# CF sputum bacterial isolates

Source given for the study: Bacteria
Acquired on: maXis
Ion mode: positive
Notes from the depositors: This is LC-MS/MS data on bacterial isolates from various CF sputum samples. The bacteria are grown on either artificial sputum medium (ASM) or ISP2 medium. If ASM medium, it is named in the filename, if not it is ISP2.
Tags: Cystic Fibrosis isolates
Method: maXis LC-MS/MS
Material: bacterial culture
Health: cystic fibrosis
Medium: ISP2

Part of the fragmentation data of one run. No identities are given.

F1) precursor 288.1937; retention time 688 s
106.1426 | 3
119.0725 | 4
146.0605 | 4
147.0690 | 8
160.0743 | 5
162.0515 | 5
174.0539 | 4
175.0609 | 80
176.0649 | 21
178.0624 | 3
186.0540 | 18
187.0572 | 4
188.0675 | 16
189.0745 | 8
200.0704 | 3
200.1028 | 3
273.1407 | 3
288.1933 | 100

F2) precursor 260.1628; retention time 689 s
119.0692 | 5
130.0644 | 9
146.0586 | 26
147.0666 | 17
148.0706 | 8
162.0552 | 6
174.0531 | 4
175.0613 | 100
176.0646 | 28
177.0706 | 5
188.0683 | 21
190.0868 | 4
233.1060 | 4
245.1169 | 4
246.1131 | 4
247.1264 | 4
248.1330 | 4
260.1625 | 75

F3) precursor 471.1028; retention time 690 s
90.9822 | 14
116.0512 | 100
122.0911 | 10
128.1407 | 17
134.9987 | 10
156.9184 | 11
172.1148 | 91
173.1205 | 17
184.8835 | 10
189.0147 | 8
203.0753 | 8
278.9341 | 8
288.0321 | 9
331.9726 | 10
364.1868 | 9
376.4259 | 9
468.3096 | 8
471.1096 | 13

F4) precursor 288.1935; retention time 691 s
118.9665 | 4
127.1551 | 4
146.0601 | 6
147.0649 | 13
148.0706 | 4
174.1042 | 3
175.0616 | 95
176.0639 | 12
179.1074 | 3
186.0504 | 14
188.0693 | 29
189.0733 | 14
202.0882 | 7
204.8645 | 4
206.8678 | 4
232.8625 | 4
286.1803 | 4
288.1934 | 100

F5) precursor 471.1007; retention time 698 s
107.9678 | 17
116.0512 | 37
132.9881 | 9
137.1278 | 9
158.9623 | 11
172.1121 | 100
184.9753 | 11
197.9154 | 9
197.9406 | 11
198.0553 | 8
208.0761 | 9
225.1587 | 9
249.9209 | 9
286.0332 | 8
303.0498 | 9
311.2653 | 10
419.1013 | 9
469.2567 | 9

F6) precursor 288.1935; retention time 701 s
100.1087 | 3
130.0646 | 5
146.0566 | 7
147.0657 | 12
160.0762 | 4
162.0541 | 4
174.0520 | 6
175.0604 | 66
176.0657 | 17
186.0558 | 4
187.0537 | 4
188.0685 | 12
189.0740 | 4
200.1024 | 3
248.8632 | 3
276.1594 | 4
286.1764 | 5
288.1937 | 100

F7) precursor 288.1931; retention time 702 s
76.9908 | 3
146.0581 | 12
147.0656 | 11
174.0504 | 6
175.0602 | 63
176.0673 | 12
186.0535 | 15
186.1408 | 3
188.0704 | 12
189.0747 | 8
200.1044 | 3
202.0833 | 7
204.8604 | 4
230.1161 | 3
261.1384 | 5
271.1143 | 4
276.1537 | 4
288.1940 | 100

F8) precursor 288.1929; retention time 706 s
130.0620 | 4
144.0485 | 3
146.0571 | 7
147.0667 | 5
158.0568 | 4
173.8702 | 3
174.0466 | 5
175.0606 | 56
176.0635 | 18
186.0519 | 9
187.0528 | 3
188.0700 | 14
189.0704 | 8
201.0812 | 2
202.0816 | 5
245.9094 | 3
286.1820 | 5
288.1925 | 100

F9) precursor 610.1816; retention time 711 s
147.0647 | 32
149.0431 | 17
221.0797 | 48
222.0848 | 16
239.0929 | 24
240.0943 | 18
266.9969 | 38
268.9882 | 17
281.0488 | 34
283.2577 | 20
285.0066 | 41
299.0585 | 35
300.0606 | 17
355.0675 | 100
356.0691 | 24
357.0615 | 26
400.9844 | 22
415.0375 | 18

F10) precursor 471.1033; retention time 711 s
111.1112 | 6
116.0528 | 35
117.0520 | 7
128.1412 | 11
129.9853 | 7
172.1133 | 100
173.1129 | 9
174.0648 | 8
174.1163 | 8
183.1410 | 9
184.8807 | 7
189.0145 | 8
198.0727 | 7
200.9493 | 7
220.0733 | 9
268.0284 | 11
363.7842 | 7
469.3743 | 8

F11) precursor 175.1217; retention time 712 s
116.0544 | 16
117.0562 | 11
118.0640 | 10
119.0533 | 9
131.0612 | 11
132.0707 | 13
134.0950 | 11
143.0665 | 14
144.0794 | 25
145.0761 | 39
146.0916 | 51
147.0920 | 17
158.0925 | 24
159.0911 | 72
160.0981 | 100
161.1072 | 13
173.1091 | 14
175.1213 | 51

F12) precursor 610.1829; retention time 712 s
149.0441 | 36
221.0816 | 60
222.0853 | 20
239.0965 | 22
240.0937 | 17
266.9962 | 27
268.0064 | 16
281.0475 | 28
285.0114 | 33
299.0626 | 42
300.0559 | 21
327.9657 | 18
355.0697 | 100
356.0642 | 48
357.0672 | 32
358.0635 | 16
400.9936 | 28
402.9868 | 20

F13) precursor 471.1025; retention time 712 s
116.0510 | 45
117.0555 | 9
128.1458 | 12
134.8414 | 11
172.1140 | 100
174.1122 | 10
177.0584 | 11
179.9628 | 9
190.0331 | 10
208.0796 | 9
265.9676 | 9
268.0302 | 9
287.1919 | 10
288.1904 | 9
304.1978 | 9
309.8327 | 9
469.2133 | 9
471.1019 | 11

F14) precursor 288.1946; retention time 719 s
53.0075 | 3
146.0589 | 14
147.0671 | 12
158.0538 | 3
175.0618 | 81
176.0661 | 10
186.0527 | 5
187.0588 | 5
188.0690 | 11
189.0770 | 7
200.0718 | 5
200.1297 | 4
203.0836 | 5
220.2267 | 3
260.1259 | 5
271.1123 | 4
276.1503 | 6
288.1940 | 100

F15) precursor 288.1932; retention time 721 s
87.0567 | 3
128.9669 | 4
146.0594 | 7
147.0655 | 7
173.0823 | 5
174.0536 | 4
175.0611 | 72
176.0647 | 16
186.0560 | 10
187.0553 | 4
188.0682 | 23
189.0739 | 7
190.0879 | 4
200.1021 | 3
202.0831 | 10
215.0861 | 4
262.1637 | 3
288.1937 | 100

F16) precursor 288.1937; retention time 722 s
133.0525 | 4
146.0595 | 12
147.0638 | 7
161.0466 | 6
162.0488 | 4
174.0528 | 8
175.0600 | 79
176.0661 | 12
177.0630 | 6
182.9494 | 3
186.0528 | 10
188.0687 | 16
189.0767 | 11
200.1098 | 6
202.0819 | 5
261.1294 | 3
276.1690 | 3
288.1921 | 100

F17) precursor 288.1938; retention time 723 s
146.0558 | 9
147.0671 | 24
160.9872 | 4
175.0611 | 100
176.0671 | 17
177.0692 | 5
186.0550 | 9
188.0672 | 21
189.0753 | 13
202.0837 | 7
250.9059 | 4
272.1261 | 5
274.1142 | 4
275.1273 | 4
275.1578 | 7
276.1577 | 5
286.1767 | 14
288.1929 | 83

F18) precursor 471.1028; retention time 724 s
116.0508 | 60
117.0540 | 7
128.1449 | 16
132.9860 | 7
172.1132 | 100
173.1144 | 15
174.1088 | 17
200.9514 | 7
203.0148 | 8
286.0378 | 9
288.0363 | 7
288.1894 | 7
297.9162 | 10
301.1380 | 7
316.2146 | 8
373.1859 | 7
405.2999 | 7
469.3581 | 13

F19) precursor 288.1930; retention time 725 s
144.0537 | 4
146.0594 | 6
147.0661 | 12
174.0553 | 7
175.0615 | 94
176.0665 | 21
186.0499 | 12
188.0685 | 15
189.0713 | 10
190.0807 | 4
200.0706 | 4
202.0850 | 8
228.0983 | 4
259.0877 | 3
261.1310 | 3
276.1624 | 5
286.1818 | 11
288.1938 | 100

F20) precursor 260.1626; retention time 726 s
130.0633 | 6
142.0650 | 4
146.0594 | 26
147.0678 | 26
148.0658 | 5
166.0768 | 3
173.0758 | 3
175.0618 | 100
176.0661 | 24
186.0484 | 6
187.0591 | 4
188.0686 | 15
189.0722 | 13
201.1101 | 5
202.0825 | 7
230.0901 | 4
248.1276 | 4
260.1624 | 83

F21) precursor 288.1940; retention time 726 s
131.0701 | 3
131.8239 | 3
133.0530 | 3
142.1504 | 3
146.0588 | 8
147.0669 | 10
149.0713 | 3
172.7945 | 3
175.0609 | 65
176.0660 | 19
186.0528 | 12
188.0679 | 17
189.0776 | 5
202.0877 | 4
230.1195 | 5
272.1529 | 3
286.1690 | 4
288.1936 | 100

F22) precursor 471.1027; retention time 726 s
116.0518 | 43
117.0544 | 10
129.9879 | 11
146.9204 | 12
158.9603 | 9
172.1133 | 100
173.1214 | 26
174.1182 | 12
189.9179 | 10
216.0380 | 8
226.9476 | 11
243.8405 | 9
267.1008 | 9
268.0253 | 9
291.8042 | 10
292.8618 | 9
307.8021 | 9
362.7986 | 9

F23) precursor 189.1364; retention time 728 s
91.0569 | 21
118.9657 | 16
132.0808 | 22
145.0894 | 29
146.0934 | 22
147.1013 | 16
158.0926 | 36
159.0905 | 94
160.1003 | 34
161.1006 | 20
171.0975 | 32
172.1033 | 26
173.1068 | 100
174.1123 | 53
175.1221 | 22
175.1403 | 15
187.1226 | 16
189.1385 | 34

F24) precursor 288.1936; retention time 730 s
118.0636 | 4
130.0630 | 3
146.0580 | 6
147.0657 | 12
175.0611 | 62
176.0652 | 10
177.0632 | 4
177.0876 | 3
186.0524 | 20
187.0573 | 3
188.0673 | 14
189.0751 | 5
200.0698 | 4
202.0812 | 6
261.7805 | 3
271.1122 | 4
274.1366 | 4
288.1938 | 100

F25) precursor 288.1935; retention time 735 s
117.9568 | 5
144.9646 | 3
146.0585 | 16
147.0668 | 9
173.9599 | 4
174.0501 | 4
175.0611 | 98
176.0668 | 21
186.0542 | 6
187.0585 | 4
188.0681 | 19
189.0788 | 15
202.0837 | 6
214.8732 | 4
274.1330 | 3
276.1535 | 4
286.1720 | 8
288.1930 | 100

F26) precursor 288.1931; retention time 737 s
130.0638 | 4
146.0583 | 6
147.0665 | 9
175.0608 | 74
176.0649 | 16
181.1413 | 3
186.0523 | 9
187.0606 | 4
188.0685 | 17
189.0736 | 7
190.0757 | 4
204.8589 | 3
213.1392 | 3
247.1656 | 3
285.1295 | 4
286.1723 | 5
286.2422 | 4
288.1925 | 100

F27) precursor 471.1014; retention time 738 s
107.0875 | 11
116.0498 | 44
117.0566 | 42
118.0507 | 12
128.1432 | 28
129.9838 | 19
133.0759 | 13
135.0009 | 13
172.1136 | 100
173.1140 | 22
203.0609 | 11
270.0211 | 11
284.0223 | 13
337.2839 | 11
365.1397 | 11
417.2560 | 11
443.1676 | 11
471.1002 | 17

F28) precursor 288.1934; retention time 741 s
118.0660 | 3
130.0630 | 6
146.0564 | 5
147.0646 | 16
148.0713 | 6
174.0576 | 6
175.0611 | 100
176.0659 | 20
186.0548 | 15
188.0690 | 21
189.0760 | 6
190.0751 | 4
193.8741 | 3
232.8713 | 4
270.1158 | 4
273.0624 | 3
286.1726 | 4
288.1938 | 99

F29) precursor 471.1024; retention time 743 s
116.0508 | 73
117.0551 | 17
118.0485 | 9
119.9534 | 11
128.1391 | 11
129.9859 | 31
132.9695 | 9
144.8545 | 9
156.9879 | 9
172.1134 | 100
174.1100 | 16
180.0348 | 11
181.1252 | 9
218.0627 | 9
288.0350 | 9
333.1908 | 11
452.3334 | 10
469.2261 | 10

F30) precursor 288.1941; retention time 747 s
117.9602 | 5
146.0596 | 6
147.0649 | 5
162.0519 | 4
173.0796 | 3
174.0536 | 7
175.0612 | 71
176.0642 | 9
177.0656 | 4
187.0521 | 4
188.0682 | 21
189.0772 | 4
202.0827 | 5
273.1479 | 3
274.1460 | 4
286.1516 | 4
286.1767 | 6
288.1924 | 100

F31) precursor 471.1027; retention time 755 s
116.0517 | 79
117.0501 | 9
118.0485 | 10
128.1443 | 9
129.9807 | 9
135.0032 | 10
155.0503 | 9
172.1134 | 100
173.1110 | 9
174.1051 | 16
200.0628 | 12
202.0589 | 10
246.1255 | 10
281.1504 | 9
286.0034 | 12
318.1462 | 11
402.1643 | 13
469.3754 | 10

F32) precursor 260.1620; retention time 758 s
130.0656 | 6
146.0589 | 18
147.0653 | 31
158.0574 | 6
159.0581 | 3
175.0613 | 100
176.0657 | 36
186.0502 | 6
186.1299 | 4
188.0675 | 13
189.0784 | 14
203.0864 | 7
203.1573 | 4
232.0993 | 4
233.0978 | 5
243.0958 | 5
246.1242 | 7
260.1627 | 81

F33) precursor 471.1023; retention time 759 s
105.0026 | 11
107.9681 | 11
116.0516 | 42
128.1438 | 11
147.1254 | 13
150.0101 | 11
158.9603 | 10
171.0135 | 12
172.1144 | 100
174.1068 | 9
187.9442 | 10
189.0528 | 9
197.9664 | 9
234.0432 | 11
268.0345 | 10
286.0404 | 12
318.7921 | 10
399.1944 | 11

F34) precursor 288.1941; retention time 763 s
105.0311 | 4
130.0645 | 9
131.0700 | 4
146.0600 | 9
147.0673 | 17
159.0706 | 4
175.0610 | 76
176.0682 | 17
177.0717 | 5
186.0535 | 7
188.0686 | 33
189.0746 | 13
202.0786 | 11
203.0694 | 4
213.8789 | 6
216.1053 | 4
276.1671 | 5
288.1931 | 100

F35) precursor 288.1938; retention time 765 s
117.9588 | 5
146.0575 | 17
147.0654 | 5
160.0806 | 4
160.1007 | 4
172.0679 | 4
174.0584 | 5
175.0610 | 91
176.0639 | 13
177.0628 | 4
186.0525 | 10
188.0701 | 25
189.0712 | 5
193.8797 | 4
202.0858 | 5
275.1402 | 5
286.1816 | 5
288.1934 | 100

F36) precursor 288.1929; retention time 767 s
116.0517 | 6
134.0597 | 4
146.0584 | 7
147.0648 | 11
148.0774 | 4
162.0481 | 4
175.0605 | 57
176.0671 | 14
177.0733 | 9
186.0521 | 8
188.0677 | 23
189.0777 | 7
194.8592 | 4
195.8787 | 4
200.0707 | 6
202.0811 | 5
273.1512 | 7
288.1930 | 100

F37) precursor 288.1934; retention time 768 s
106.0630 | 5
146.0593 | 18
147.0648 | 13
147.0844 | 5
159.0689 | 6
175.0612 | 90
176.0662 | 16
186.0521 | 13
188.0688 | 14
189.0730 | 8
200.0669 | 7
246.1223 | 5
260.1227 | 7
264.2771 | 5
271.1170 | 6
276.1563 | 7
286.1724 | 8
288.1932 | 100

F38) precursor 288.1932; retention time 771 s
117.9587 | 7
130.0629 | 5
143.0957 | 4
146.0587 | 12
147.0659 | 7
162.0529 | 6
175.0612 | 96
176.0670 | 22
186.0527 | 8
188.0672 | 12
194.8696 | 6
202.0900 | 8
234.1065 | 4
247.1142 | 6
261.1385 | 4
273.1472 | 7
274.1502 | 6
288.1938 | 100

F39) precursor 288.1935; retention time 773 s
140.1820 | 4
146.0577 | 12
147.0661 | 21
162.0534 | 6
163.0637 | 5
174.0528 | 6
175.0603 | 97
176.0676 | 15
186.0534 | 16
188.0678 | 28
189.0753 | 7
194.8668 | 6
200.1059 | 7
202.0854 | 5
258.1537 | 4
275.1609 | 7
286.1914 | 4
288.1919 | 100

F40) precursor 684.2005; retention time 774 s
149.0446 | 28
207.0304 | 30
221.0830 | 73
225.0410 | 37
239.0942 | 25
281.0508 | 20
285.0068 | 27
299.0605 | 31
341.0131 | 64
342.0127 | 60
355.0692 | 62
356.0674 | 26
357.0631 | 30
359.0256 | 100
360.0301 | 33
429.0829 | 76
430.0851 | 31
431.0825 | 22

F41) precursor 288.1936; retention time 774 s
118.0627 | 5
119.0707 | 6
130.0669 | 6
146.0588 | 6
147.0649 | 22
162.0531 | 7
174.0558 | 9
175.0606 | 85
176.0635 | 9
186.0531 | 8
187.0561 | 10
188.0676 | 12
202.0855 | 5
258.1442 | 5
273.1479 | 5
275.1468 | 6
286.1829 | 6
288.1934 | 100

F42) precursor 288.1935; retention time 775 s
130.0612 | 5
146.0583 | 8
147.0666 | 22
172.2251 | 5
175.0608 | 100
176.0649 | 11
176.8574 | 5
178.0788 | 5
186.0551 | 14
188.0686 | 17
189.0717 | 12
190.0836 | 5
202.0845 | 7
215.0803 | 5
246.1660 | 5
275.1699 | 6
286.1798 | 11
288.1930 | 99

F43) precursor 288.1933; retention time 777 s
106.1016 | 5
109.1075 | 6
133.0495 | 6
146.0583 | 24
147.0653 | 32
158.0584 | 5
175.0600 | 97
176.0632 | 9
186.0530 | 16
187.0531 | 9
188.0671 | 26
244.1008 | 5
260.1413 | 8
273.9004 | 5
275.1658 | 5
276.1582 | 7
286.1821 | 5
288.1941 | 100

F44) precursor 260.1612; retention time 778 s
104.0447 | 6
130.0651 | 6
146.0600 | 4
147.0651 | 18
161.0454 | 4
163.1217 | 4
175.0605 | 100
176.0647 | 17
187.9192 | 4
188.0698 | 22
189.0748 | 5
202.0880 | 4
202.1574 | 4
230.1069 | 4
245.1146 | 10
247.1248 | 4
248.1238 | 7
260.1623 | 64

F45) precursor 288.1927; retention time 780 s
105.9422 | 4
120.0798 | 4
146.0601 | 7
147.0667 | 9
175.0614 | 42
176.0640 | 10
178.0735 | 4
186.0504 | 6
186.0839 | 4
188.0685 | 12
189.0709 | 9
192.8758 | 4
200.1017 | 4
248.1291 | 9
260.1182 | 4
273.1513 | 4
276.1587 | 5
288.1937 | 100

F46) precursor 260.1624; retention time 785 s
130.0615 | 9
146.0600 | 18
147.0661 | 22
148.0700 | 8
163.9699 | 7
171.1393 | 7
175.0612 | 100
176.0646 | 25
188.0712 | 33
189.0794 | 13
232.0890 | 7
232.1108 | 7
232.1799 | 8
245.1180 | 8
246.1179 | 8
247.1277 | 10
248.1273 | 16
260.1617 | 73

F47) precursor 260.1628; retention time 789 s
116.9795 | 8
120.0801 | 9
126.0210 | 8
146.0566 | 12
147.0682 | 19
162.9153 | 13
172.9310 | 7
175.0617 | 100
176.0588 | 24
186.0479 | 12
188.0706 | 33
189.0706 | 14
202.0849 | 12
218.1162 | 9
246.1137 | 8
247.1225 | 7
248.1223 | 8
260.1626 | 78

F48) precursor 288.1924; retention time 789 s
118.0640 | 10
130.9306 | 9
132.9272 | 8
147.0663 | 15
157.9027 | 11
162.0524 | 9
166.8805 | 9
175.0619 | 86
176.0708 | 19
178.8764 | 13
187.0569 | 8
188.0689 | 25
189.0760 | 13
197.1227 | 10
209.1114 | 9
259.1365 | 10
271.1407 | 8
288.1955 | 100

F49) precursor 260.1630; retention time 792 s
97.9634 | 13
104.0512 | 11
125.9852 | 11
129.8858 | 14
130.0626 | 11
144.0755 | 13
146.0581 | 47
147.0686 | 28
148.0690 | 13
175.0611 | 100
176.0666 | 20
179.9152 | 14
188.0713 | 44
189.0742 | 32
194.8639 | 13
198.9334 | 12
246.1291 | 14
260.1629 | 92
